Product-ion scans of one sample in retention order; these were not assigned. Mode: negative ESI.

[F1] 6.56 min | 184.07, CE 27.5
166.89 ... 8.45
166.00 ... 6.46
165.12 ... 29.88
153.13 ... 8.33
141.03 ... 20.65
139.90 ... 7.92
139.04 ... 100.00
124.97 ... 12.95
120.96 ... 8.98
110.84 ... 7.91
109.07 ... 14.49
101.13 ... 15.10
88.94 ... 54.25
68.89 ... 14.86

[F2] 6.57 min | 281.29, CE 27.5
281.32 ... 27.73
272.47 ... 40.80
271.76 ... 73.78
267.83 ... 9.37
263.92 ... 12.21
262.88 ... 100.00
258.72 ... 5.22
256.30 ... 17.88
249.82 ... 17.85
248.89 ... 6.94
238.09 ... 5.36
237.08 ... 24.30
236.36 ... 5.08
120.92 ... 5.67

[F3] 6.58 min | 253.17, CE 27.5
252.90 ... 20.09
243.73 ... 4.45
238.59 ... 4.68
235.80 ... 7.17
234.84 ... 100.00
233.98 ... 14.07
209.11 ... 6.92

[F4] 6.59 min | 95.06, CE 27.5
94.92 ... 100.00
94.08 ... 6.41

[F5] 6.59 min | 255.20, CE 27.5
255.15 ... 39.28
246.89 ... 12.73
245.97 ... 17.86
237.93 ... 4.81
236.92 ... 100.00
235.84 ... 9.50
211.05 ... 19.51

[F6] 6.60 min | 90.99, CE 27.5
91.01 ... 100.00
88.95 ... 2.86
70.97 ... 8.80
59.01 ... 5.73

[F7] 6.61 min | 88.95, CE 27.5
89.08 ... 100.00
88.47 ... 13.31

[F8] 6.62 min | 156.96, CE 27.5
157.12 ... 100.00
138.89 ... 5.66
137.94 ... 0.67
120.01 ... 0.74
115.10 ... 0.69
114.01 ... 0.93
113.05 ... 7.79
111.96 ... 0.93
100.85 ... 2.60
99.00 ... 1.00

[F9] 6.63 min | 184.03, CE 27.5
167.13 ... 10.42
166.10 ... 16.38
165.14 ... 87.94
153.35 ... 10.31
141.14 ... 13.79
140.12 ... 14.44
138.94 ... 100.00
125.20 ... 11.08
108.95 ... 20.24
97.07 ... 8.67
91.31 ... 7.70
88.91 ... 74.22
69.03 ... 7.68
56.73 ... 21.12

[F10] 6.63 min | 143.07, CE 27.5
143.01 ... 100.00
124.91 ... 6.32
113.86 ... 1.30
113.19 ... 1.09
101.93 ... 1.12
100.99 ... 1.59
99.03 ... 4.88
97.02 ... 0.57
82.95 ... 1.37

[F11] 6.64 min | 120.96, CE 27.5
120.92 ... 100.00
77.99 ... 0.68
76.99 ... 3.97

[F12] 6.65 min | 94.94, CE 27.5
94.93 ... 100.00
94.05 ... 8.04

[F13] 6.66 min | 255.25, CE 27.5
255.05 ... 54.20
247.03 ... 9.89
246.02 ... 12.01
245.33 ... 9.23
238.02 ... 8.44
236.90 ... 100.00
236.24 ... 22.85
233.18 ... 7.05
226.60 ... 7.14
211.04 ... 17.76
210.02 ... 4.83
197.27 ... 5.10

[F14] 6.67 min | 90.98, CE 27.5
90.97 ... 100.00
88.83 ... 4.25
70.96 ... 8.00
58.97 ... 5.09

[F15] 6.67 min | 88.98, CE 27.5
89.05 ... 100.00
88.40 ... 19.48

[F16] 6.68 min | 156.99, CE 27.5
156.95 ... 100.00
138.99 ... 6.37
138.03 ... 1.70
137.13 ... 0.95
112.92 ... 6.63
111.09 ... 1.21
101.00 ... 4.12
98.95 ... 0.75
97.08 ... 0.95
94.94 ... 1.13
70.89 ... 1.19

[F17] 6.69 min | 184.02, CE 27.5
173.97 ... 13.45
166.94 ... 25.83
165.96 ... 20.18
165.07 ... 100.00
155.01 ... 10.89
154.13 ... 10.08
140.72 ... 11.50
139.92 ... 28.10
139.06 ... 97.85
124.97 ... 11.15
123.75 ... 17.47
100.79 ... 14.39
88.98 ... 52.29
69.07 ... 9.14

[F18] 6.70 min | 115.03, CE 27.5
115.06 ... 100.00
97.06 ... 1.11
71.02 ... 1.76

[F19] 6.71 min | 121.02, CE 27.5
120.89 ... 100.00
92.92 ... 0.92
77.04 ... 3.68

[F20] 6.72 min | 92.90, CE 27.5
92.92 ... 100.00
91.86 ... 5.83

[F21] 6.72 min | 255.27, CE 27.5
255.08 ... 37.04
246.90 ... 13.98
245.90 ... 21.15
244.91 ... 15.00
241.89 ... 5.27
237.93 ... 4.56
236.96 ... 100.00
235.85 ... 7.26
232.80 ... 12.18
211.17 ... 6.51

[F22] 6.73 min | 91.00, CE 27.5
90.99 ... 100.00
89.03 ... 3.97
71.01 ... 11.15
58.89 ... 5.83

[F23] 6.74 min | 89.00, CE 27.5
89.01 ... 100.00
70.97 ... 1.30

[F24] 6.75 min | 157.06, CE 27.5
157.00 ... 100.00
146.99 ... 0.62
139.00 ... 6.84
138.07 ... 0.72
128.11 ... 0.60
113.87 ... 1.31
112.91 ... 8.17
112.14 ... 2.06
111.14 ... 0.59
100.86 ... 3.76
99.06 ... 1.20
71.01 ... 1.88

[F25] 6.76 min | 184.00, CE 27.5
174.06 ... 8.12
166.89 ... 14.86
166.13 ... 18.64
165.08 ... 100.00
156.31 ... 7.48
141.17 ... 15.54
140.07 ... 13.98
139.00 ... 89.65
124.95 ... 22.12
109.17 ... 35.82
101.06 ... 15.94
92.72 ... 17.75
88.97 ... 44.31
68.91 ... 16.20

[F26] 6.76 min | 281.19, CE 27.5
281.04 ... 100.00
272.93 ... 45.85
271.55 ... 53.22
268.06 ... 34.01
266.93 ... 19.12
263.00 ... 83.06
258.89 ... 47.85
257.79 ... 13.61
251.69 ... 9.80
237.84 ... 11.63
236.94 ... 33.33
207.00 ... 9.89
193.10 ... 11.25
169.11 ... 11.85

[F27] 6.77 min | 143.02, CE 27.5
143.00 ... 100.00
125.01 ... 5.71
114.97 ... 0.89
114.06 ... 1.32
112.86 ... 1.55
110.97 ... 0.88
100.05 ... 1.99
98.99 ... 3.54

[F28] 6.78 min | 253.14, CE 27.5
253.07 ... 13.59
243.83 ... 12.43
235.00 ... 100.00
234.01 ... 17.90
225.07 ... 4.85
208.95 ... 10.91

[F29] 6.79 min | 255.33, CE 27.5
255.60 ... 13.75
254.96 ... 30.32
246.71 ... 20.32
245.68 ... 6.82
237.81 ... 11.43
236.90 ... 100.00
233.79 ... 10.94
212.33 ... 4.78
198.22 ... 4.19
193.15 ... 4.39
182.97 ... 4.72

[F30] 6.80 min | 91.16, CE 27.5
90.89 ... 100.00
88.98 ... 3.60
70.94 ... 7.81
58.96 ... 5.10

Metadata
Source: Rattus norvegicus
MS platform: Thermo Q Exactive Orbitrap
Study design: Study of cerebral metabolite pools in rat brain after acute cocaine injection and after withdrawal following repeated cocaine, compared with controls.
Run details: material: brain tissue; method: negative mode, reversed phase C18-PFP; chromatography: Reversed phase; ACE Excel 2 C18-PFP (100 x 2.1mm, 2um)
Study: Cocaine administration and withdrawal
